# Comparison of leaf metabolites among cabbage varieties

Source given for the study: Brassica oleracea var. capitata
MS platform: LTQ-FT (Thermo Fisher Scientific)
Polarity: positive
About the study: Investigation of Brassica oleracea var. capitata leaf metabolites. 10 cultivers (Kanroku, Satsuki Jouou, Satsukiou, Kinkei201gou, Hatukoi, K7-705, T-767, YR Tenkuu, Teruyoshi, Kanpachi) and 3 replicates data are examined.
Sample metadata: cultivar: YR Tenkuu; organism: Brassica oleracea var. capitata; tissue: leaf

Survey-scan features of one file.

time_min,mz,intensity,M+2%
13.70,726.359,8.0e3,-
13.73,195.087,1.2e4,-
13.73,308.269,1.1e4,-
13.73,540.604,9.6e3,-
13.73,469.360,6.5e3,-
13.76,337.160,1.2e4,-
13.76,224.185,1.2e4,-
13.76,641.270,1.1e4,-
13.76,320.132,8.4e3,-
13.76,611.264,6.3e3,-
13.81,320.134,2.5e4,-
13.81,249.206,1.8e4,-
13.81,812.419,1.0e4,-
13.81,223.551,7.6e3,-
13.84,309.997,1.0e4,-
13.84,198.185,1.0e4,-
13.84,380.036,8.2e3,-
13.87,266.232,3.7e4,-
13.87,173.128,6.8e3,-
13.91,391.284,1.3e4,-
13.91,172.133,5.5e3,-
13.94,249.206,1.6e4,-
13.94,143.118,7.6e3,-
13.94,199.029,6.4e3,-
13.97,470.357,2.3e4,-
13.97,607.264,7.2e3,-
14.00,268.061,1.2e4,-
14.00,267.236,7.7e3,-
14.00,540.593,6.8e3,-
14.05,310.077,1.5e4,-
14.05,442.097,1.4e4,-
14.05,195.087,1.2e4,-
14.08,493.117,6.3e3,-
14.08,540.938,5.6e3,-
14.08,378.017,4.0e3,-
14.11,519.170,2.0e4,-
14.11,382.029,1.5e4,-
14.11,1125.682,9.4e3,-
14.11,224.011,6.9e3,-
14.14,236.184,3.9e4,-
14.14,267.097,2.9e4,-
14.14,380.037,1.3e4,-
14.14,223.552,7.7e3,-
14.17,266.232,3.4e4,-
14.17,249.206,1.7e4,-
14.20,310.077,3.2e4,-
14.20,442.098,2.8e4,-
14.20,502.990,1.2e4,-
14.20,811.903,7.8e3,-
14.20,811.439,6.4e3,-
14.24,519.170,1.6e4,-
14.28,698.249,1.4e4,-
14.31,320.134,3.0e4,-
14.31,337.160,2.7e4,-
14.31,522.181,2.6e4,-
14.31,381.035,1.9e4,-
14.31,1118.644,1.1e4,-
14.35,393.099,1.4e4,-
14.35,294.263,1.1e4,-
14.35,1148.759,6.6e3,-
14.35,540.593,6.5e3,-
14.35,1123.594,5.2e3,-
14.35,810.954,4.1e3,-
14.38,551.351,2.4e4,-
14.38,198.185,1.1e4,-
14.38,1118.763,4.8e3,-
14.41,365.191,1.7e4,-
14.44,428.191,2.6e4,-
14.47,1123.677,3.6e4,-
14.47,489.160,1.7e4,-
14.47,294.264,1.2e4,-
14.47,469.347,7.5e3,-
14.52,224.185,1.6e4,-
14.52,391.284,1.1e4,-
14.52,143.118,1.1e4,-
14.52,195.087,1.0e4,-
14.52,613.210,6.5e3,-
14.52,172.133,5.8e3,-
14.55,541.280,1.6e4,-
14.55,1139.651,1.2e4,-
14.63,654.238,2.9e4,-
14.63,311.142,2.8e4,-
14.63,223.550,1.9e4,-
14.63,810.937,1.7e4,-
14.63,1121.725,1.6e4,-
14.63,224.185,1.2e4,-
14.63,309.997,1.2e4,-
14.63,266.227,9.6e3,-
14.65,610.273,2.0e4,-
14.65,609.233,7.4e3,-
14.68,1267.774,3.9e4,-
14.68,381.035,1.9e4,-
14.68,324.207,1.2e4,-
14.71,684.249,3.0e4,-
14.77,195.087,1.2e4,-
14.84,316.085,2.8e4,-
14.84,385.096,1.6e4,-
14.84,560.009,1.5e4,-
14.84,566.068,1.1e4,-
14.87,499.116,3.9e4,-
14.87,482.074,3.2e4,-
14.87,249.201,3.3e3,-
14.93,551.351,1.7e4,-
14.93,224.185,1.7e4,-
14.93,429.121,6.8e3,-
14.96,381.035,1.8e4,-
14.96,199.029,1.1e4,-
14.99,1119.649,9.3e3,-
14.99,224.011,6.9e3,-
15.03,442.203,2.3e4,-
15.03,1119.766,4.6e3,-
15.07,610.295,8.8e3,-
15.10,381.035,2.1e4,-
15.10,220.114,1.1e4,-
15.10,346.087,8.7e3,-
15.10,1101.734,6.9e3,-
15.10,610.304,5.3e3,-
15.13,249.206,1.6e4,-
15.13,220.117,1.2e4,-
15.13,391.284,9.2e3,-
15.13,324.207,8.8e3,-
15.13,239.211,6.0e3,-
15.13,381.026,5.0e3,-
15.16,274.006,1.0e4,-
15.16,252.217,7.5e3,-
15.19,195.087,7.0e3,-
15.19,376.020,4.8e3,-
15.22,495.114,9.8e3,-
15.30,551.852,1.6e4,-
15.33,506.186,3.9e4,-
15.33,266.232,3.8e4,-
15.33,819.414,7.6e3,-
15.36,811.439,7.7e3,-
15.36,540.928,4.8e3,-
15.39,382.029,1.6e4,-
15.42,834.406,1.1e4,-
15.42,207.159,6.8e3,-
15.42,235.173,5.5e3,-
15.45,566.207,2.7e4,-
15.45,472.212,1.5e4,-
15.45,812.419,9.7e3,-
15.45,380.039,9.0e3,-
15.45,811.878,6.3e3,-
15.48,541.280,1.8e4,-
15.48,223.549,7.7e3,-
15.53,249.206,1.7e4,-
15.53,199.029,8.7e3,-
15.56,195.087,1.4e4,-
15.59,158.081,1.1e4,-
15.59,379.043,5.4e3,-
15.68,341.134,1.6e4,-
15.68,1104.703,7.6e3,-
15.68,812.405,6.0e3,-
15.68,266.236,5.5e3,-
15.71,510.194,1.0e4,-
15.76,294.264,1.1e4,-
15.80,249.206,1.8e4,-
15.80,811.901,1.2e4,-
15.80,143.118,7.6e3,-
15.83,381.035,2.3e4,-
15.83,470.356,2.1e4,-
15.83,536.197,1.8e4,-
15.83,501.160,1.6e4,-
15.83,610.295,1.3e4,-
15.86,308.000,1.3e4,-
15.86,379.029,9.9e3,-
15.86,810.348,4.5e3,-
15.93,607.264,8.5e3,-
15.98,811.918,3.2e4,-
15.98,256.175,2.9e4,-
15.98,812.419,1.5e4,-
15.98,1101.764,4.3e3,-
16.01,540.946,3.8e4,-
16.01,551.351,2.2e4,-
16.01,382.029,1.8e4,-
16.01,294.263,1.3e4,-
16.01,380.041,6.8e3,-
16.04,1147.755,2.1e4,-
16.04,380.037,1.2e4,-
16.04,195.087,1.1e4,-
16.04,381.025,4.7e3,-
16.07,376.042,3.4e4,-
16.07,810.875,3.2e4,-
16.07,391.284,1.1e4,-
16.07,1121.730,9.7e3,-
16.07,469.347,7.9e3,-
16.11,1101.733,6.7e3,-
16.19,308.000,1.2e4,-
16.19,294.263,1.0e4,-
16.19,1146.683,4.4e3,-
16.22,235.173,5.9e3,-
16.26,381.035,2.4e4,-
16.26,1118.764,7.0e3,-
16.26,376.019,4.7e3,-
16.29,818.412,1.6e4,-
16.29,223.549,9.1e3,-
16.29,609.233,6.6e3,-
16.32,380.022,1.7e4,-
16.35,224.185,1.7e4,-
16.35,195.087,1.0e4,-
